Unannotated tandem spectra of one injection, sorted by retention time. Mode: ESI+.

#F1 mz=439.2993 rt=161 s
mass | Int.
70.0680 | 232
86.0982 | 164
98.0628 | 77
116.0752 | 165
167.1553 | 55
183.1510 | 986
184.1533 | 127
211.1442 | 1000
212.1483 | 133
229.1573 | 346
230.1554 | 61
324.2336 | 43
326.2083 | 316

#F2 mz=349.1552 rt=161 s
mass | Int.
116.0763 | 159
120.0793 | 155
127.0144 | 151
147.0647 | 167
156.0323 | 172
160.0570 | 356
162.0607 | 176
163.0603 | 176
169.0685 | 167
202.0637 | 167
208.0517 | 172
221.0931 | 423
224.0723 | 151
225.0928 | 218
227.0718 | 151
228.0967 | 209
229.0874 | 184
230.0971 | 1000
231.1044 | 172
232.0966 | 180
235.0908 | 188
236.0922 | 172
242.0811 | 180
244.1018 | 151
253.1042 | 184
257.0755 | 151
277.1238 | 352
286.1195 | 167
292.0823 | 151
300.1107 | 205
301.0833 | 176
303.0773 | 155
307.1385 | 180
317.0841 | 297
319.1021 | 155
326.1316 | 218

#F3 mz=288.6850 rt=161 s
mass | Int.
68.0513 | 63
70.0682 | 149
82.0492 | 75
93.0464 | 103
96.0646 | 63
110.0732 | 1000
111.0907 | 56
116.0744 | 200
117.0741 | 84
119.0618 | 93
142.0834 | 51
154.0086 | 49
155.0976 | 70
163.0929 | 51
173.0825 | 61
176.0215 | 68
178.1347 | 629
179.1305 | 63
181.1104 | 75
183.1707 | 54
194.0326 | 54
194.9126 | 72
205.0796 | 75
206.0391 | 51
206.1215 | 93
216.9766 | 68
219.0943 | 79
223.1582 | 849
224.1547 | 49
234.1281 | 65
244.0321 | 51
251.1470 | 196
252.1539 | 56
255.0907 | 44
264.1455 | 84
285.0983 | 77

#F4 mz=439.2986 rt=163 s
mass | Int.
70.0637 | 63
86.0999 | 271
116.0692 | 72
120.0819 | 92
183.1489 | 828
184.1519 | 188
197.1700 | 56
211.1460 | 1000
212.1464 | 81
213.1247 | 52
225.1502 | 68
229.1547 | 668
230.1688 | 90
254.0801 | 54
262.0564 | 56
275.1871 | 75
276.1289 | 84
281.8781 | 54
293.1502 | 63
296.2428 | 75
305.1330 | 57
308.2026 | 65
310.1527 | 72
324.2272 | 136
325.2277 | 99
326.2105 | 235
327.2015 | 70
341.1311 | 54
344.0806 | 59
345.6728 | 68
359.1756 | 72
379.1731 | 59
394.2268 | 66
394.6818 | 63
395.1823 | 56
397.1295 | 56

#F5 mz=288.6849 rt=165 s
mass | Int.
83.0626 | 125
84.0822 | 53
86.0988 | 61
95.0583 | 44
110.0730 | 1000
116.0725 | 130
117.0741 | 46
138.0666 | 54
139.0456 | 48
150.0790 | 55
152.0689 | 50
160.0789 | 53
162.9383 | 44
178.1337 | 411
179.1410 | 98
184.1641 | 47
187.9722 | 55
206.1277 | 73
207.1423 | 59
223.1559 | 483
224.1602 | 169
226.1603 | 46
233.1407 | 65
248.0814 | 40
251.1484 | 331
257.0867 | 47
266.9499 | 48
275.0714 | 57

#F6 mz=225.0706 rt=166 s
mass | Int.
122.9571 | 51
128.0509 | 43
153.0423 | 56
156.9732 | 44
170.0558 | 83
171.0560 | 81
175.9876 | 42
179.0615 | 1000
180.0595 | 69
207.0544 | 131
208.0562 | 79
212.0940 | 42
225.0689 | 117

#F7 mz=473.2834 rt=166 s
mass | Int.
120.0823 | 74
153.0688 | 76
155.0704 | 69
170.0603 | 45
183.1442 | 190
200.1351 | 67
201.1463 | 49
212.1033 | 109
213.1163 | 49
217.1360 | 176
218.1349 | 100
224.1995 | 58
229.1541 | 1000
230.1567 | 496
231.1723 | 87
232.9297 | 54
245.1254 | 100
246.1376 | 94
247.0409 | 98
248.0613 | 54
259.1603 | 74
263.1389 | 105
292.1259 | 65
306.1143 | 58
317.1862 | 65
333.1501 | 71
348.1011 | 49
350.1258 | 58
353.1498 | 56
360.1797 | 47
361.1844 | 69
386.0682 | 67
391.6746 | 62
393.6703 | 60
399.1526 | 58
426.1457 | 47

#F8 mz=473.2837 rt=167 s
mass | Int.
70.0695 | 155
105.0490 | 94
120.0823 | 110
154.1042 | 75
167.0901 | 94
183.1470 | 88
202.0974 | 99
213.1265 | 64
215.1360 | 67
217.1340 | 457
223.0852 | 78
227.0920 | 94
229.1551 | 1000
230.1707 | 75
242.0854 | 78
245.1330 | 195
246.1342 | 64
247.1296 | 75
248.0524 | 72
273.1940 | 83
279.1789 | 78
289.0123 | 96
294.1570 | 67
303.1563 | 64
311.1209 | 78
320.1346 | 67
324.1501 | 72
330.1798 | 64
336.1365 | 80
356.1161 | 136
360.1812 | 96
381.1640 | 91
401.8714 | 72
409.1620 | 80
436.1665 | 94
469.2385 | 80

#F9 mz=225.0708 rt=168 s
mass | Int.
125.0401 | 62
128.0514 | 89
134.9950 | 66
152.0538 | 51
153.0508 | 91
170.0693 | 51
171.0544 | 100
176.8025 | 62
176.9706 | 45
178.0328 | 174
179.0643 | 1000
180.0675 | 244
181.0729 | 62
182.0775 | 45
184.9736 | 57
194.9935 | 51
197.0729 | 161
207.0557 | 543
208.0613 | 102
209.0611 | 62

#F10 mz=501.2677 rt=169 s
mass | Int.
70.0680 | 46
136.0784 | 86
155.0835 | 224
183.1479 | 223
184.0803 | 52
188.1088 | 54
204.1408 | 78
213.0890 | 356
217.1317 | 250
229.1007 | 202
230.1147 | 1000
231.1264 | 105
233.1311 | 209
240.1654 | 76
245.1281 | 203
252.1342 | 174
261.1255 | 208
262.1281 | 53
268.1754 | 44
269.1697 | 106
283.1580 | 47
285.1990 | 53
290.1650 | 49
301.1909 | 123
302.1462 | 53
318.1419 | 44
335.0623 | 49
337.2316 | 328
339.2288 | 74
342.1946 | 44
350.1942 | 59
365.2176 | 103
408.1981 | 83
476.2607 | 47
484.2897 | 59
485.2870 | 54

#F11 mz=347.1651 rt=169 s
mass | Int.
70.0702 | 316
91.0579 | 260
119.0552 | 188
120.0868 | 232
136.0781 | 1000
176.0695 | 236
197.0997 | 188
199.1260 | 204
219.1518 | 236
220.0936 | 308
225.1018 | 176
238.1184 | 240
260.1239 | 276
264.1155 | 212
267.1076 | 392
271.1363 | 360
272.1353 | 724
276.1249 | 468
277.1379 | 236
285.1090 | 200
292.1381 | 240
300.1414 | 356
301.1516 | 236
310.1480 | 688
315.1325 | 200
317.1195 | 172
319.1574 | 656
324.1443 | 500
324.6553 | 376
332.6515 | 172

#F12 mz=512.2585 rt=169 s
mass | Int.
70.0654 | 133
84.0475 | 123
86.0991 | 116
119.0507 | 199
120.0825 | 329
136.0725 | 452
147.0472 | 316
148.0486 | 196
155.0829 | 159
183.0733 | 113
183.1542 | 159
190.0762 | 126
205.1352 | 123
209.0888 | 113
217.1368 | 1000
229.1522 | 146
230.1165 | 203
261.1215 | 219
271.1225 | 116
284.1340 | 206
308.1599 | 116
308.6691 | 156
335.1440 | 133
337.2304 | 229
359.2072 | 691
360.1993 | 196
383.7029 | 226
394.1925 | 156
394.6971 | 239
405.2173 | 136
408.1927 | 189
430.1872 | 206
439.2069 | 133
453.7251 | 159
501.2835 | 136
502.2639 | 335

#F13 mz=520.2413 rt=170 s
mass | Int.
136.0787 | 119
137.0691 | 108
267.1177 | 108
271.1359 | 112
272.1410 | 163
338.1565 | 119
359.6734 | 125
367.6715 | 82
372.6731 | 231
373.1824 | 101
381.1889 | 82
382.1779 | 99
390.6552 | 86
391.6856 | 489
392.1836 | 289
393.1758 | 146
394.1931 | 502
394.7014 | 225
409.7038 | 82
422.1955 | 112
423.2016 | 97
427.2009 | 106
430.1847 | 101
432.6858 | 92
439.1897 | 174
440.7043 | 121
454.2097 | 99
462.7166 | 152
463.2174 | 90
463.7115 | 125
475.7279 | 1000
476.2263 | 515
476.7360 | 205
511.7230 | 423
512.2181 | 255
513.7252 | 168

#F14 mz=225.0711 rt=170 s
mass | Int.
102.0397 | 42
152.0539 | 54
153.0458 | 54
171.0571 | 44
179.0611 | 1000
180.0582 | 131
197.0681 | 98
207.0542 | 240

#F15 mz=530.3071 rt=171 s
mass | Int.
70.0678 | 67
120.0841 | 45
127.0889 | 219
155.0834 | 303
229.1563 | 1000
230.1592 | 133
284.1403 | 70
302.1516 | 54

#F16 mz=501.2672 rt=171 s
mass | Int.
136.0757 | 198
141.1054 | 122
183.0850 | 181
183.1479 | 333
184.1511 | 111
204.1411 | 111
213.0940 | 226
217.1174 | 128
219.0666 | 122
223.0564 | 118
230.1146 | 1000
231.1174 | 122
233.1259 | 372
240.1745 | 139
245.1280 | 396
246.1283 | 108
247.0291 | 132
252.1356 | 201
253.1273 | 292
261.1230 | 441
269.1735 | 135
284.1382 | 153
301.1876 | 118
318.1497 | 167
329.1757 | 135
337.2193 | 535
342.1703 | 111
359.7938 | 135
365.2338 | 122
378.8400 | 108
387.1918 | 142
390.1761 | 115
401.2195 | 149
409.2260 | 118
413.0775 | 122
459.9368 | 125

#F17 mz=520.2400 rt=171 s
mass | Int.
109.0648 | 120
136.0708 | 114
205.0827 | 152
211.0933 | 117
223.0849 | 127
233.1152 | 111
243.1031 | 253
253.1115 | 127
265.9311 | 114
271.1327 | 117
273.1362 | 142
300.1252 | 111
301.1544 | 136
310.1569 | 291
314.0957 | 117
316.1550 | 111
344.6619 | 117
350.6757 | 120
357.6570 | 114
373.1669 | 127
379.6841 | 127
382.2118 | 123
391.6811 | 446
392.1963 | 310
394.1999 | 370
394.6965 | 180
395.2032 | 171
422.1960 | 165
430.1880 | 152
438.6988 | 149
454.6911 | 212
463.2093 | 123
475.7309 | 1000
476.2273 | 665
511.7279 | 190
512.2206 | 203

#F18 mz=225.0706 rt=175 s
mass | Int.
152.0485 | 64
153.0419 | 75
172.9736 | 52
176.9869 | 42
178.0293 | 89
179.0591 | 1000
180.0626 | 176
181.0711 | 117
184.9694 | 43
190.0227 | 45
196.0925 | 49
206.0666 | 47
207.0584 | 497
208.0592 | 96

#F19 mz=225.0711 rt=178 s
mass | Int.
120.9540 | 65
130.0348 | 73
150.0401 | 78
151.0176 | 115
152.0508 | 63
153.0494 | 89
154.0483 | 70
155.0705 | 70
159.0725 | 60
168.0714 | 70
169.0561 | 70
170.0581 | 185
171.0593 | 81
179.0595 | 1000
180.0650 | 193
181.0806 | 167
182.1371 | 78
184.0777 | 65
190.9729 | 57
197.0692 | 123
206.0667 | 55
207.0546 | 282
208.0590 | 193
212.1034 | 50

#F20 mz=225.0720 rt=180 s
mass | Int.
130.0492 | 48
152.0551 | 128
153.0447 | 76
159.0643 | 50
170.0602 | 89
176.9019 | 59
176.9867 | 74
179.0599 | 1000
180.0624 | 188
197.0806 | 43
207.0531 | 278
208.0608 | 128
225.0682 | 89

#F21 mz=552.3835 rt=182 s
mass | Int.
70.0671 | 126
183.1513 | 261
184.1506 | 42
211.1438 | 611
212.1441 | 93
229.1547 | 1000
230.1580 | 132
324.2276 | 82
325.2285 | 47
341.2261 | 41
342.2466 | 46
343.2445 | 47

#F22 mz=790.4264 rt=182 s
mass | Int.
120.0815 | 52
127.0841 | 71
136.0780 | 51
155.0816 | 117
217.1353 | 113
229.1548 | 607
230.1581 | 76
233.1282 | 185
245.1265 | 86
261.1239 | 184
270.1422 | 51
286.1789 | 206
302.1571 | 70
337.2229 | 76
383.2282 | 1000
384.2341 | 188
392.1921 | 41
409.1955 | 65
530.3004 | 88
562.2620 | 42
651.0945 | 42
790.4174 | 225

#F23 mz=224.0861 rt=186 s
mass | Int.
152.0503 | 74
153.0453 | 94
171.0576 | 65
179.0598 | 1000
180.0631 | 191
181.0735 | 42
197.0672 | 78
207.0550 | 503
208.0594 | 58

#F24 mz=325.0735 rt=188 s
mass | Int.
88.0196 | 138
97.0855 | 85
120.0462 | 317
128.0528 | 151
137.0088 | 141
138.0478 | 75
142.9966 | 125
143.0728 | 81
144.0426 | 97
146.0267 | 433
147.0338 | 100
159.0322 | 91
163.0278 | 78
166.0364 | 75
172.0435 | 790
180.0474 | 166
190.0359 | 1000
191.0168 | 107
192.0404 | 147
196.8931 | 85
203.0400 | 122
205.0431 | 81
206.0483 | 147
207.0559 | 94
208.0293 | 103
215.0842 | 85
220.0629 | 81
222.0098 | 107
223.0938 | 85
252.8933 | 100
254.0814 | 85
269.9126 | 85
281.0767 | 113
281.2584 | 81
281.9536 | 97
308.9087 | 129

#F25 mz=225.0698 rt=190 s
mass | Int.
86.1106 | 54
93.0403 | 55
121.9585 | 67
126.0751 | 63
131.9680 | 41
164.9929 | 57
171.0592 | 63
174.9913 | 92
176.9869 | 55
179.0608 | 1000
180.0614 | 266
192.9864 | 44
197.0685 | 50
207.0580 | 251
208.0569 | 146

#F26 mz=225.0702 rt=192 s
mass | Int.
129.0403 | 58
130.0344 | 80
152.0508 | 83
153.0440 | 54
154.0712 | 45
158.9672 | 61
170.0678 | 43
171.0500 | 45
177.9115 | 45
178.0220 | 51
178.9502 | 66
179.0606 | 1000
180.0643 | 173
181.0710 | 53
183.0663 | 40
197.0681 | 115
198.0835 | 48
207.0550 | 186
220.0945 | 40

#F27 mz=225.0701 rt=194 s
mass | Int.
102.0325 | 94
113.9774 | 102
152.0550 | 131
153.0506 | 151
154.9906 | 54
170.0598 | 71
178.0309 | 74
179.0602 | 1000
180.0649 | 307
182.0762 | 77
183.0667 | 54
184.0825 | 77
184.9602 | 136
196.0706 | 80
197.0683 | 119
198.0749 | 62
207.0530 | 253
208.0563 | 65
209.0320 | 77
225.0679 | 366

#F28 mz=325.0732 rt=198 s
mass | Int.
70.0694 | 90
70.9976 | 85
87.0240 | 68
100.0244 | 70
101.0312 | 90
113.0070 | 70
120.0470 | 141
135.0318 | 97
138.1230 | 87
144.0506 | 75
145.0469 | 92
146.0279 | 393
162.0449 | 78
166.0697 | 87
172.0416 | 471
173.0480 | 165
178.0403 | 58
179.0453 | 85
180.0525 | 175
181.0466 | 80
183.1452 | 83
190.0325 | 1000
191.0374 | 136
192.0437 | 87
198.1297 | 56
207.0564 | 85
212.0852 | 99
223.9424 | 78
227.1204 | 75
229.0553 | 61
230.0887 | 61
236.8671 | 70
240.1451 | 78
281.1094 | 58
289.1058 | 61
310.0980 | 58

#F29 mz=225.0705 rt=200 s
mass | Int.
128.0521 | 48
146.0624 | 43
152.0484 | 66
154.0491 | 48
158.9740 | 44
179.0615 | 1000
180.0624 | 129
197.0660 | 46
207.0577 | 332
208.0635 | 64
225.0668 | 154

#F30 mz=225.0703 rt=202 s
mass | Int.
152.0522 | 121
153.0433 | 40
159.0678 | 49
179.0610 | 1000
180.0630 | 191
197.0731 | 80
207.0559 | 308
208.0636 | 60
225.0717 | 137

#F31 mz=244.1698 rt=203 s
mass | Int.
91.0532 | 56
120.0447 | 71
130.0641 | 125
132.0415 | 69
146.0542 | 41
152.0536 | 60
158.0577 | 58
159.0687 | 510
172.0750 | 108
173.0913 | 45
184.0771 | 175
187.0823 | 43
193.1019 | 48
194.0863 | 41
196.1073 | 67
197.1005 | 67
198.0669 | 43
225.1363 | 65
242.1544 | 164
244.1711 | 1000

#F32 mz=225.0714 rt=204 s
mass | Int.
152.0493 | 77
179.0606 | 1000
180.0630 | 130
197.0708 | 76
207.0567 | 328
208.0598 | 49

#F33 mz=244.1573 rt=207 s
mass | Int.
95.0798 | 63
110.0650 | 51
130.0635 | 136
146.0587 | 82
158.0594 | 409
159.0663 | 1000
160.0639 | 153
162.0536 | 230
169.0970 | 61
171.0671 | 58
172.0736 | 220
173.0821 | 126
175.0625 | 121
176.0689 | 65
177.0542 | 73
184.0766 | 232
185.0903 | 53
185.8977 | 87
186.0814 | 104
189.0744 | 58
197.0805 | 58
198.0874 | 111
212.1080 | 133
213.1158 | 51
214.0846 | 48
216.1038 | 73
228.1483 | 87
231.7729 | 87
242.1520 | 136

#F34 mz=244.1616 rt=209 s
mass | Int.
158.0688 | 116
159.0677 | 1000
160.0684 | 174
172.0740 | 355
174.0843 | 136
175.0668 | 285
175.9365 | 124
183.0581 | 87
184.0713 | 310
185.0826 | 153
186.0653 | 95
187.0724 | 99
198.1066 | 112
208.0748 | 87
209.0874 | 99
214.1219 | 79
216.0945 | 124
231.9574 | 79
242.1533 | 107

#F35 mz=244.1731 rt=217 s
mass | Int.
84.9668 | 30
120.0510 | 37
130.0693 | 27
146.0612 | 35
157.9886 | 46
158.0527 | 29
159.0669 | 284
160.0645 | 80
163.0680 | 41
167.0312 | 39
170.0598 | 35
172.0765 | 145
173.0904 | 38
175.0667 | 29
176.9016 | 42
184.0761 | 79
186.0582 | 62
188.0678 | 33
193.9433 | 29
212.9175 | 57
223.8364 | 39
230.9391 | 48
239.9365 | 33
242.1649 | 22
244.1707 | 1000

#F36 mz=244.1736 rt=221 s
mass | Int.
130.0638 | 39
146.0579 | 36
158.0625 | 77
159.0692 | 874
160.0752 | 100
161.0752 | 39
162.0526 | 68
171.0342 | 44
172.0759 | 406
173.0814 | 70
174.0987 | 37
184.0756 | 156
185.0853 | 132
186.0372 | 46
189.0662 | 41
200.1080 | 39
203.9129 | 38
242.1627 | 60
244.1699 | 1000

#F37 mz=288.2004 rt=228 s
mass | Int.
109.1045 | 61
118.0763 | 46
158.0603 | 235
159.0685 | 576
160.0784 | 100
162.0527 | 94
172.0743 | 221
174.0509 | 66
183.0711 | 133
184.0765 | 275
185.0817 | 125
186.0899 | 146
188.0766 | 47
189.0750 | 41
191.9607 | 47
192.0490 | 63
198.0897 | 225
199.0959 | 123
212.1038 | 87
212.1777 | 41
226.1221 | 96
240.1308 | 43
240.9355 | 64
270.1856 | 1000
271.1921 | 364
272.1826 | 46
286.1800 | 295
288.1978 | 519

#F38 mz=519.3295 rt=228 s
mass | Int.
162.0609 | 65
245.1687 | 82
258.1519 | 255
260.1673 | 1000
261.1686 | 307
334.9211 | 120
409.1735 | 87
415.8535 | 71
425.2780 | 57
442.4713 | 73
498.8083 | 57

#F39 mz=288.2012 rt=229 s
mass | Int.
146.0611 | 44
156.0776 | 77
158.0618 | 91
159.0696 | 388
160.0750 | 53
162.0552 | 96
172.0790 | 199
174.0545 | 59
176.0694 | 48
184.0782 | 81
185.0896 | 68
186.0837 | 128
198.0923 | 206
199.0973 | 80
213.1074 | 68
270.1862 | 1000
271.1929 | 192
286.1793 | 259

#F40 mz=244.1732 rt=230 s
mass | Int.
93.0589 | 28
135.0836 | 24
147.0649 | 50
158.0637 | 61
159.0683 | 554
160.0765 | 46
162.9223 | 23
169.0729 | 27
172.0750 | 226
173.0832 | 46
175.0675 | 69
183.1106 | 23
184.0771 | 99
185.0806 | 68
186.0897 | 31
199.9281 | 26
231.9292 | 35
238.8724 | 30
242.1534 | 66
244.1694 | 1000

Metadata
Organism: Pseudomonas aeruginosa
Acquired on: microTOF LC
Genotype: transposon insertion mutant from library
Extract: ethyl acetate/methanol
Strain: PA14
Title: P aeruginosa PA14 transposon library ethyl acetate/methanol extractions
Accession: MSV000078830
